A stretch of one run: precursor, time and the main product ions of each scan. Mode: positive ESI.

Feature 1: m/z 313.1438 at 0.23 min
65.0400   42 | 91.0556   877 | 121.0286   87 | 149.0244   1000 | 205.0876   262 | 239.0647   48 | 284.9789   53 | 313.1427   737

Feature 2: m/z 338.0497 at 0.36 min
71.0366   49 | 71.0439   111 | 73.0389   75 | 88.0639   82 | 88.0713   82 | 105.0936   60 | 177.0428   1000 | 177.0592   155 |
179.0390   964 | 232.0367   89 | 235.0315   45 | 280.0876   195 | 285.0587   344 | 338.0499   107

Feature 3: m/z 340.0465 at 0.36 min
71.0427   183 | 88.0665   102 | 90.0627   120 | 105.0892   186 | 164.0361   93 | 176.0325   361 | 176.0683   738 | 177.0406   579 |
179.0391   880 | 180.0386   146 | 217.1044   187 | 224.0243   163 | 280.0882   121 | 282.0729   243 | 286.9850   123 | 305.1725   253 |
322.1154   195 | 323.0977   1000 | 323.1149   195 | 323.1624   717

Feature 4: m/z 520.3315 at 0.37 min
89.0617   57 | 133.0849   82 | 177.1120   53 | 260.9283   57 | 309.1943   25 | 356.0534   74 | 438.1091   25 | 438.2332   20 |
459.2748   36 | 460.2286   41 | 503.3043   489 | 520.3354   1000

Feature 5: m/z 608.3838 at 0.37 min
104.1004   30 | 112.8945   169 | 114.8938   119 | 120.9632   24 | 133.0842   121 | 136.9414   52 | 177.1120   94 | 260.9227   36 |
270.8251   37 | 276.9202   25 | 278.9073   62 | 288.7691   25 | 292.8804   50 | 312.8196   26 | 320.7097   27 | 346.9385   28 |
425.1909   46 | 443.9067   31 | 444.0901   141 | 444.1342   47 | 448.8044   47 | 451.1397   79 | 466.7733   32 | 510.2695   209 |
510.7674   50 | 525.9180   17 | 526.1138   68 | 526.2294   204 | 526.8765   51 | 548.0857   17 | 548.1121   52 | 590.1315   72 |
590.3133   36 | 591.3583   153 | 596.8485   54 | 608.3803   1000

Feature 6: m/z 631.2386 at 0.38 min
112.8976   102 | 114.8952   99 | 136.9370   137 | 202.9687   81 | 218.9395   114 | 220.9398   142 | 234.9136   123 | 284.9749   265 |
286.9753   189 | 292.8711   97 | 294.8751   79 | 299.1357   565 | 300.9440   104 | 302.9453   336 | 303.0407   122 | 315.1034   131 |
368.9771   141 | 369.0124   90 | 384.9544   237 | 448.9812   92 | 450.9754   168 | 451.0103   78 | 466.9510   529 | 467.0492   101 |
512.2030   76 | 513.2128   398 | 530.9736   108 | 532.7960   93 | 532.8135   244 | 532.9609   93 | 548.7838   110 | 548.9369   157 |
548.9623   133 | 571.2192   308 | 613.2184   108 | 631.2367   1000

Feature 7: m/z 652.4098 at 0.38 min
112.8949   189 | 136.9381   158 | 218.9443   135 | 234.9168   237 | 276.9022   181 | 284.9724   43 | 292.8746   1000 | 294.8819   47 |
296.8654   50 | 300.9427   123 | 308.8472   89 | 316.9191   296 | 322.8960   46 | 330.9641   41 | 332.8954   62 | 346.9359   42 |
374.8799   81 | 390.8488   126 | 398.9195   80 | 456.8805   383 | 472.8573   400 | 488.8379   138 | 496.8968   97 | 554.8565   910 |
570.8085   110 | 570.8305   124 | 652.4109   96

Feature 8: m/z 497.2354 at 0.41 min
136.9402   750 | 218.9427   553 | 234.9175   407 | 300.9477   214 | 316.9204   915 | 332.8938   159 | 398.9225   308 | 414.8955   46 |
497.2371   1000

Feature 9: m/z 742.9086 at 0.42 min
136.9396   207 | 218.9434   301 | 234.9175   229 | 236.9083   40 | 284.8110   36 | 284.9727   103 | 292.8788   49 | 300.9455   611 |
308.8540   47 | 316.9198   606 | 332.8965   68 | 334.8914   35 | 367.0385   36 | 382.9448   121 | 398.9233   213 | 414.9058   67 |
416.9065   68 | 464.9489   350 | 480.9233   389 | 496.8981   87 | 498.8896   42 | 546.7800   53 | 546.9537   131 | 562.7583   45 |
562.9291   648 | 578.9003   319 | 594.8761   72 | 610.8551   115 | 644.7805   54 | 644.8551   48 | 644.9319   166 | 644.9679   57 |
678.8870   56 | 682.8311   99 | 712.8676   44 | 742.9080   1000

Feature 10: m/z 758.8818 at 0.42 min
136.9410   140 | 218.9433   215 | 234.9174   140 | 284.9702   30 | 300.9464   380 | 316.9204   600 | 332.8955   86 | 382.9470   111 |
398.9228   230 | 414.8981   90 | 464.9476   101 | 480.9272   431 | 496.9003   262 | 562.9308   310 | 578.9030   550 | 594.8754   189 |
626.8268   26 | 660.8991   308 | 660.9538   26 | 660.9927   38 | 676.8812   33 | 758.8830   1000

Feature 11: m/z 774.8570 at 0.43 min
136.9402   118 | 218.9434   240 | 234.9175   182 | 300.9478   185 | 316.9199   594 | 332.8952   146 | 398.9237   231 | 414.8961   193 |
480.9304   228 | 496.9022   494 | 512.8729   111 | 578.9048   403 | 594.8768   457 | 610.8494   86 | 676.8819   278 | 774.8525   1000

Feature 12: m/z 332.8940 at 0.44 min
136.9405   1000 | 234.9172   809 | 332.8945   314

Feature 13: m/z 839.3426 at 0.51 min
425.1357   380 | 453.1664   1000 | 839.3380   119

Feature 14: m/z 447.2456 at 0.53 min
59.0623   80 | 59.0776   16 | 60.0645   16 | 60.0804   40 | 60.0886   32 | 105.0755   35 | 106.0735   27 | 133.0681   158 |
169.0975   27 | 189.0751   9 | 201.1260   39 | 297.1400   82 | 327.0823   99 | 388.1751   67 | 411.2924   14 | 429.1867   42 |
429.2294   99 | 430.1905   233 | 447.2491   1000

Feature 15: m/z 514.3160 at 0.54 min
55.0576   8 | 83.0868   16 | 99.0928   7 | 100.1134   132 | 119.0858   63 | 135.0789   14 | 281.1386   14 | 397.2090   11 |
415.2139   109 | 454.1636   17 | 514.3171   1000

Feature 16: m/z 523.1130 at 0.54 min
425.1326   1000 | 463.1143   63 | 523.1110   150

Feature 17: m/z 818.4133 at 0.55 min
119.0863   109 | 281.1383   56 | 387.1801   267 | 404.2063   140 | 415.2116   1000 | 432.2378   445 | 818.4081   216

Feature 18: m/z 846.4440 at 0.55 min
119.0864   139 | 135.0813   50 | 281.1389   101 | 415.2104   1000 | 432.2374   491 | 846.4392   195

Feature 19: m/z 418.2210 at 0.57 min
88.1167   44 | 119.0557   43 | 119.0855   583 | 120.0909   572 | 121.0916   133 | 135.0851   104 | 281.1066   44 | 284.1504   34 |
327.1631   36 | 337.2367   36 | 383.2150   26 | 401.1894   226 | 418.2187   1000

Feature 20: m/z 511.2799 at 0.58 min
97.0784   865 | 437.1956   92 | 453.1537   319 | 453.1750   500 | 511.2762   1000

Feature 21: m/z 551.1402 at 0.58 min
453.1676   1000 | 551.1339   134

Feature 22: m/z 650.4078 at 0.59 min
119.0859   62 | 203.1417   38 | 219.1739   840 | 415.2112   200 | 650.4021   1000

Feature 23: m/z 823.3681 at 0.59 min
409.1612   243 | 437.1930   1000 | 823.3625   256

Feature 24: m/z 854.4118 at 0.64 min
437.1937   420 | 438.1946   1000 | 439.1996   892 | 440.2025   465 | 854.4028   688

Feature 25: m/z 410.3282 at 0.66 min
321.2577   50 | 339.2664   89 | 357.2771   1000 | 375.2912   138 | 410.3235   330

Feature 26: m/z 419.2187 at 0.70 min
119.0882   276 | 120.0869   35 | 120.0923   223 | 121.0885   88 | 135.0706   56 | 384.1665   63 | 419.2189   1000

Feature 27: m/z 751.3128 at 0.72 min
337.1041   179 | 437.1934   1000 | 751.3136   130

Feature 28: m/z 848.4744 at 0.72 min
119.0861   161 | 120.0899   65 | 135.0808   42 | 281.1395   58 | 282.1428   47 | 415.2119   671 | 416.2162   1000 | 417.2189   661 |
432.2390   261 | 433.2429   392 | 434.2453   283

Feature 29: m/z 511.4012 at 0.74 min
97.0772   351 | 331.1315   90 | 332.1334   173 | 378.1004   48 | 388.1955   142 | 395.1049   90 | 396.1042   164 | 434.1526   150 |
451.1620   216 | 452.1682   759 | 453.1629   139 | 494.2157   1000

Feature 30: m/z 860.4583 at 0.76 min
119.0861   98 | 133.1008   46 | 281.1409   45 | 415.2138   322 | 429.2267   1000 | 432.2378   120 | 446.2524   590 | 860.4575   255

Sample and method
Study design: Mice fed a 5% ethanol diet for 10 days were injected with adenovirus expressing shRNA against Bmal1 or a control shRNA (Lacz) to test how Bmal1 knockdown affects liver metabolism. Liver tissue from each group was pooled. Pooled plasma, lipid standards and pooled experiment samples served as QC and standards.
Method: positive mode
Run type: pooled QC
Data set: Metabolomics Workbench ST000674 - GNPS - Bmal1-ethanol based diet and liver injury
